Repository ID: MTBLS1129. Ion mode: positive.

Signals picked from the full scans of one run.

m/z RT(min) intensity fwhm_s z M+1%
649.181 3.86 9.2e3 3 - -
867.066 3.86 6.8e3 2 - -
778.810 3.86 6.8e3 3 - -
648.513 3.86 6.6e3 1 - -
866.664 3.86 6.3e3 2 - -
778.009 3.86 5.6e3 3 1 79
778.614 3.87 1.1e4 3 - -
759.570 3.87 6.5e3 24 - -
126.992 3.87 5.1e3 6 - -
398.760 3.88 6.1e3 20 - -
786.261 3.90 8.4e3 3 3 219
822.442 3.90 6.4e3 3 3 82
786.422 3.90 1.2e4 3 - -
943.505 3.90 9.7e3 2 - -
943.701 3.90 8.4e3 3 - -
786.756 3.90 8.2e3 3 - -
784.580 3.90 7.5e3 13 - -
943.302 3.90 7.1e3 3 - -
943.904 3.90 5.7e3 3 - -
986.916 3.90 5.6e3 3 - -
986.726 3.90 5.1e3 3 - -
751.364 3.91 6.0e3 4 3 146
446.204 3.92 4.9e3 2 - -
782.561 3.93 7.3e3 20 - -
399.770 3.93 7.4e3 25 - -
908.743 3.93 6.3e3 2 2 72
679.857 3.93 5.8e3 3 - -
689.565 3.94 9.7e3 3 - -
689.765 3.94 9.6e3 3 - -
861.957 3.94 7.9e3 3 - -
689.967 3.94 7.5e3 2 - -
861.703 3.94 6.5e3 3 2 80
810.179 3.94 6.3e3 3 - -
908.985 3.94 6.1e3 3 - -
398.766 3.94 5.3e3 5 - -
679.691 3.94 4.9e3 3 3 116
760.581 3.94 1.8e4 25 - -
689.368 3.94 5.0e3 3 1 62
272.933 3.95 9.5e3 7 - -
236.999 3.96 6.1e3 7 - -
761.587 3.97 7.1e3 13 - -
784.581 3.97 7.3e3 8 - -
218.151 4.00 6.2e3 22 - -
126.991 4.00 4.9e3 4 - -
850.944 4.01 5.3e3 4 - -
241.976 4.01 2.1e4 2 - -
316.051 4.01 1.7e4 2 - -
729.042 4.01 1.4e4 1 - -
188.917 4.01 1.2e4 1 - -
318.877 4.01 1.1e4 1 - -
231.907 4.01 9.7e3 43 - -
229.142 4.01 4.8e3 8 - -
272.933 4.02 9.2e3 8 - -
369.141 4.05 7.3e3 4 - -
782.562 4.06 6.3e3 8 - -
462.266 4.07 1.8e4 3 1 28
846.944 4.07 1.1e4 3 3 79
846.781 4.07 7.0e3 3 3 153
480.276 4.07 5.1e3 3 - -
554.245 4.08 1.8e4 3 1 26
538.272 4.08 5.3e3 3 1 39
126.990 4.08 4.8e3 3 - -
989.510 4.11 4.7e3 3 3 90
126.995 4.12 4.8e3 2 - -
296.118 4.13 1.1e4 2 - -
299.109 4.13 9.5e3 3 - -
369.141 4.15 8.7e3 3 1 19
368.239 4.17 7.5e3 2 - -
375.234 4.17 6.7e3 3 - -
165.046 4.19 7.4e3 137 - -
213.146 4.20 6.8e3 3 - -
357.137 4.21 6.2e3 3 - -
471.182 4.21 2.3e4 2 1 20
261.107 4.22 7.6e3 3 - -
844.233 4.22 6.5e3 3 - -
844.440 4.23 6.6e3 2 - -
844.642 4.23 4.8e3 3 - -
236.999 4.23 6.3e3 5 - -
226.182 4.23 5.1e3 3 - -
247.244 4.26 1.8e4 2 - -
272.933 4.27 9.1e3 14 - -
292.073 4.27 5.6e3 3 - -
836.667 4.27 5.6e3 1 - -
439.161 4.27 5.6e3 2 - -
836.467 4.27 5.2e3 3 - -
479.141 4.28 3.5e4 3 1 18
810.854 4.28 7.3e3 3 - -
811.058 4.28 5.4e3 3 - -
810.652 4.28 5.2e3 3 - -
202.215 4.29 9.2e3 2 - -
290.074 4.29 1.1e4 4 - -
262.236 4.34 1.5e4 2 1 17
199.183 4.35 2.6e4 3 1 11
262.239 4.35 1.4e4 2 1 18
261.640 4.37 1.2e4 3 - -
337.251 4.38 2.3e4 3 1 26
448.304 4.38 2.1e4 2 1 22
412.493 4.38 1.7e4 2 - -
485.286 4.38 1.4e4 2 2 58
234.623 4.38 8.0e3 3 - -
430.505 4.38 8.0e3 1 - -
319.241 4.38 6.9e3 3 1 21
510.275 4.38 6.3e3 2 1 33
292.120 4.38 5.9e3 3 2 27
315.126 4.38 5.5e3 3 - -
323.620 4.38 4.9e3 3 - -
588.213 4.38 4.9e3 2 - -
243.628 4.38 1.7e4 3 - -
244.645 4.38 1.3e4 3 - -
273.149 4.38 1.1e4 2 - -
247.147 4.38 8.4e3 2 - -
255.137 4.38 7.2e3 3 - -
264.141 4.38 6.8e3 3 - -
572.244 4.38 5.5e3 2 1 44
519.226 4.38 5.4e3 3 - -
236.999 4.39 6.5e3 3 - -
585.271 4.40 1.1e4 2 1 38
246.151 4.40 1.8e4 4 - -
181.086 4.42 1.4e4 2 1 12
210.188 4.43 4.8e3 3 - -
218.151 4.45 6.9e3 39 1 16
237.002 4.45 6.3e3 3 - -
139.016 4.46 6.4e3 3 - -
218.974 4.46 4.9e3 12 - -
464.281 4.48 2.6e4 3 1 25
538.250 4.48 1.8e4 3 1 27
522.279 4.48 5.0e3 3 1 37
465.280 4.49 6.1e3 4 - -
126.991 4.49 5.6e3 22 - -
236.999 4.50 6.4e3 4 - -
88.952 4.51 3.0e4 1 - -
362.886 4.51 3.0e4 2 - -
198.940 4.51 2.0e4 1 - -
316.053 4.51 1.7e4 3 - -
188.917 4.51 1.5e4 2 - -
101.950 4.51 1.4e4 30 - -
151.035 4.51 1.0e4 112 - -
259.989 4.51 6.1e3 2 - -
77.037 4.51 6.0e3 2 - -
126.102 4.52 5.1e3 157 - -
181.122 4.53 4.8e3 2 - -
236.999 4.54 6.7e3 8 - -
272.933 4.54 9.5e3 12 - -
557.218 4.56 7.5e3 3 1 31
177.953 4.58 5.9e3 16 - -
287.173 4.60 9.6e3 3 1 17
367.134 4.62 7.7e3 2 - -
250.177 4.64 1.2e4 7 1 18
272.933 4.64 8.3e3 1 - -
599.285 4.66 4.9e3 3 1 38
82.014 4.66 8.1e3 145 - -
301.074 4.68 5.5e3 115 1 22
130.967 4.68 3.3e4 144 - -
272.936 4.69 9.0e3 3 - -
271.188 4.70 1.4e4 3 1 15
239.966 4.70 9.7e3 116 - -
225.195 4.71 3.1e4 2 - -
255.942 4.72 1.3e4 4 - -
272.933 4.72 9.5e3 12 - -
126.992 4.72 5.9e3 13 - -
292.153 4.73 2.4e4 3 1 15
583.252 4.73 1.0e4 2 1 37
156.041 4.75 1.1e4 262 - -
167.549 4.75 5.0e3 251 - -
158.027 4.75 3.2e4 263 - -
236.999 4.75 7.4e3 6 - -
165.047 4.76 7.4e3 19 - -
177.951 4.78 5.5e3 9 - -
147.035 4.78 5.4e3 196 - -
359.290 4.78 5.3e3 2 - -
208.944 4.79 7.9e3 156 - -
236.999 4.80 6.5e3 7 - -
158.961 4.80 1.2e4 165 - -
237.002 4.80 6.2e3 2 - -
123.040 4.83 1.5e4 263 - -
355.263 4.83 1.0e4 3 1 26
177.953 4.83 5.1e3 14 - -
633.253 4.84 1.4e4 3 1 35
126.990 4.84 5.3e3 5 - -
309.131 4.86 1.0e4 2 1 16
365.277 4.86 5.5e3 3 1 21
177.949 4.87 5.0e3 4 - -
255.157 4.87 5.5e3 2 - -
235.633 4.90 3.0e4 3 - -
299.183 4.90 2.0e4 3 1 15
256.148 4.90 2.0e4 3 - -
321.256 4.90 9.7e3 3 1 34
286.615 4.90 8.4e3 3 2 32
485.221 4.90 7.0e3 2 1 36
248.158 4.90 5.0e3 3 - -
513.315 4.90 4.7e3 3 1 40
171.139 4.90 4.7e3 3 - -
602.245 4.90 4.7e3 3 1 45
253.646 4.91 3.1e4 3 2 28
339.268 4.91 2.9e4 3 1 24
247.141 4.91 2.4e4 3 2 28
414.669 4.91 2.1e4 2 1 18
245.138 4.91 2.1e4 3 - -
534.275 4.91 1.3e4 3 1 30
506.276 4.91 1.1e4 3 1 26
